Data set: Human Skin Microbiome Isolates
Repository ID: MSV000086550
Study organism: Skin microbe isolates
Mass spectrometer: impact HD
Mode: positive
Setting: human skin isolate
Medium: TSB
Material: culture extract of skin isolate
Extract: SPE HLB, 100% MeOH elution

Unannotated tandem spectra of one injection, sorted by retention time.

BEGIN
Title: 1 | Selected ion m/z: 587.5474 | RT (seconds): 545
mz | I(rel)
:-: | :-:
90.946 | 24
104.964 | 58
158.941 | 36
172.959 | 49
191.010 | 18
209.926 | 20
214.952 | 33
237.096 | 21
385.167 | 31
498.283 | 19
519.258 | 814
520.262 | 263
521.270 | 39
584.523 | 22
585.456 | 29
585.534 | 125
587.550 | 999
END

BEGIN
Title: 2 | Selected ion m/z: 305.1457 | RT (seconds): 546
mz | I(rel)
:-: | :-:
90.947 | 103
104.963 | 157
172.957 | 47
303.127 | 72
305.145 | 999
END

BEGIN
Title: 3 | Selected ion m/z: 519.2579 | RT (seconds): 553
mz | I(rel)
:-: | :-:
90.948 | 16
104.963 | 40
184.869 | 110
185.873 | 16
186.980 | 20
200.932 | 15
214.951 | 10
228.969 | 13
252.863 | 32
266.881 | 15
517.374 | 14
519.258 | 999
END

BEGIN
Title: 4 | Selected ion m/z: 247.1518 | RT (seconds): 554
mz | I(rel)
:-: | :-:
83.029 | 29
107.033 | 111
124.061 | 999
125.064 | 54
148.064 | 226
149.067 | 34
165.092 | 67
189.094 | 18
END

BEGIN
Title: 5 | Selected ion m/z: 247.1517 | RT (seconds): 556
mz | I(rel)
:-: | :-:
83.030 | 40
107.033 | 112
124.061 | 999
125.064 | 33
148.064 | 244
165.092 | 92
184.868 | 11
189.094 | 16
END

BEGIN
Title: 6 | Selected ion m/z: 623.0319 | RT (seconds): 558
mz | I(rel)
:-: | :-:
200.933 | 76
214.950 | 125
247.914 | 54
287.938 | 72
289.931 | 68
290.912 | 67
311.935 | 70
331.946 | 180
351.951 | 57
352.936 | 48
353.947 | 70
393.962 | 225
413.968 | 141
415.967 | 165
455.982 | 185
457.979 | 67
475.990 | 241
477.985 | 379
540.003 | 999
541.009 | 73
558.013 | 312
623.031 | 888
END

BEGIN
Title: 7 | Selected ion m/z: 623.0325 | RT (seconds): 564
mz | I(rel)
:-: | :-:
125.965 | 45
214.949 | 57
269.923 | 49
287.937 | 46
289.931 | 70
290.918 | 46
331.943 | 122
333.940 | 49
351.952 | 82
353.949 | 49
393.962 | 243
395.959 | 53
413.972 | 147
415.966 | 156
455.983 | 204
457.977 | 51
475.987 | 211
477.985 | 354
540.004 | 999
541.002 | 96
558.015 | 294
623.031 | 952
END

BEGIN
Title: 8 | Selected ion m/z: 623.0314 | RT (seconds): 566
mz | I(rel)
:-: | :-:
125.965 | 41
269.924 | 46
274.919 | 42
289.931 | 57
309.938 | 42
331.944 | 110
333.940 | 40
351.949 | 72
353.946 | 48
393.963 | 206
395.960 | 60
413.970 | 150
415.964 | 126
455.982 | 152
457.979 | 69
475.988 | 211
477.986 | 381
478.983 | 44
540.004 | 949
541.008 | 108
558.016 | 349
623.031 | 999
END

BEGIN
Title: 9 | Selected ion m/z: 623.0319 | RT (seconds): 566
mz | I(rel)
:-: | :-:
125.965 | 56
269.924 | 50
287.937 | 49
289.932 | 93
290.916 | 57
291.927 | 55
331.944 | 148
333.941 | 60
351.952 | 93
353.945 | 51
393.964 | 269
395.958 | 54
413.969 | 155
415.965 | 167
455.983 | 240
457.978 | 75
475.990 | 243
477.986 | 415
540.004 | 999
541.006 | 90
558.016 | 340
623.033 | 831
END

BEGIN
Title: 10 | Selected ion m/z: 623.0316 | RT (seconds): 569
mz | I(rel)
:-: | :-:
125.966 | 50
269.923 | 51
287.935 | 49
289.931 | 96
290.915 | 49
309.938 | 42
311.937 | 43
331.944 | 122
333.939 | 50
351.951 | 78
373.957 | 49
393.963 | 219
413.972 | 157
415.966 | 146
455.981 | 207
457.980 | 64
475.989 | 259
477.986 | 429
540.004 | 999
541.007 | 101
558.015 | 340
623.032 | 996
END

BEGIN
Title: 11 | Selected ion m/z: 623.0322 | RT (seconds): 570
mz | I(rel)
:-: | :-:
125.966 | 41
269.923 | 56
287.934 | 40
289.930 | 80
329.948 | 41
331.944 | 117
333.941 | 51
351.951 | 94
353.947 | 50
373.957 | 45
393.963 | 260
395.959 | 40
413.970 | 166
415.967 | 162
455.983 | 212
457.977 | 74
475.989 | 239
477.985 | 388
540.004 | 995
541.006 | 97
558.015 | 353
623.032 | 999
END

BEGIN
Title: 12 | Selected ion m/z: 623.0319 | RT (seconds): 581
mz | I(rel)
:-: | :-:
125.966 | 46
269.924 | 59
287.936 | 49
289.931 | 90
290.915 | 46
291.927 | 58
331.944 | 135
351.952 | 103
353.947 | 56
373.958 | 51
393.964 | 266
395.960 | 52
413.971 | 179
415.966 | 158
455.983 | 215
457.980 | 68
475.990 | 262
477.986 | 420
540.004 | 999
541.007 | 109
558.016 | 346
623.032 | 961
END

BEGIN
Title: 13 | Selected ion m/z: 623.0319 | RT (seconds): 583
mz | I(rel)
:-: | :-:
269.923 | 57
287.935 | 48
289.931 | 79
290.915 | 56
329.947 | 47
331.944 | 156
333.940 | 54
351.952 | 115
353.947 | 64
373.955 | 45
393.964 | 274
413.971 | 155
415.967 | 173
455.982 | 221
457.979 | 66
475.990 | 257
477.986 | 413
478.983 | 46
540.003 | 999
541.006 | 110
558.015 | 330
623.031 | 962
END

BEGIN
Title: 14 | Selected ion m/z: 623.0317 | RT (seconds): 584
mz | I(rel)
:-: | :-:
269.924 | 56
287.935 | 60
289.930 | 83
290.915 | 56
329.949 | 45
331.944 | 137
333.939 | 46
351.951 | 109
353.946 | 44
393.964 | 274
395.960 | 48
413.971 | 164
415.966 | 136
455.982 | 227
457.978 | 79
475.989 | 251
477.985 | 417
478.982 | 44
540.003 | 999
541.005 | 99
558.015 | 331
623.031 | 950
END

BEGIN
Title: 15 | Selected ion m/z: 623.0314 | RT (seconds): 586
mz | I(rel)
:-: | :-:
269.922 | 55
287.935 | 57
289.930 | 81
290.916 | 61
311.936 | 48
329.948 | 54
331.943 | 156
333.938 | 44
351.951 | 110
373.956 | 57
393.964 | 255
395.960 | 49
413.971 | 160
415.965 | 155
455.984 | 224
457.979 | 79
475.989 | 255
477.985 | 412
540.004 | 999
541.007 | 106
558.015 | 350
623.031 | 916
END

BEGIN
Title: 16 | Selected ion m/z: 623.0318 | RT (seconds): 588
mz | I(rel)
:-: | :-:
269.923 | 48
287.935 | 52
289.931 | 82
290.915 | 56
291.928 | 45
311.936 | 47
331.944 | 138
333.939 | 51
351.951 | 96
353.946 | 51
373.955 | 48
393.963 | 259
413.970 | 157
415.966 | 145
455.982 | 218
457.978 | 73
475.989 | 235
477.986 | 409
540.004 | 999
541.008 | 103
558.015 | 329
623.032 | 923
END

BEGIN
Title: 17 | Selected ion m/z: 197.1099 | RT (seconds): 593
mz | I(rel)
:-: | :-:
70.033 | 56
70.925 | 102
72.905 | 404
90.917 | 137
98.030 | 50
98.947 | 183
111.957 | 135
114.920 | 146
116.961 | 93
124.085 | 74
124.994 | 64
130.940 | 50
132.934 | 999
136.994 | 54
142.930 | 354
150.946 | 668
153.043 | 71
154.051 | 191
155.952 | 158
169.114 | 51
173.963 | 123
197.108 | 65
END

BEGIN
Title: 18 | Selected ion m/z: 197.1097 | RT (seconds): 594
mz | I(rel)
:-: | :-:
70.032 | 112
70.925 | 236
72.904 | 358
90.917 | 84
98.031 | 127
98.946 | 203
100.046 | 61
111.957 | 95
114.921 | 101
116.945 | 92
116.961 | 81
124.086 | 101
124.994 | 66
129.970 | 61
130.939 | 76
132.933 | 999
142.930 | 242
150.946 | 716
154.052 | 199
155.952 | 170
168.958 | 110
169.113 | 83
END

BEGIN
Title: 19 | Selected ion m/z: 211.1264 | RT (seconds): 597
mz | I(rel)
:-: | :-:
70.032 | 652
72.012 | 78
86.065 | 293
98.031 | 509
112.002 | 155
114.066 | 197
122.999 | 104
127.060 | 112
130.938 | 72
130.975 | 112
134.997 | 100
138.103 | 487
149.922 | 79
150.946 | 137
153.044 | 71
154.051 | 999
155.057 | 77
155.133 | 115
168.922 | 82
183.127 | 120
197.110 | 95
211.125 | 399
END
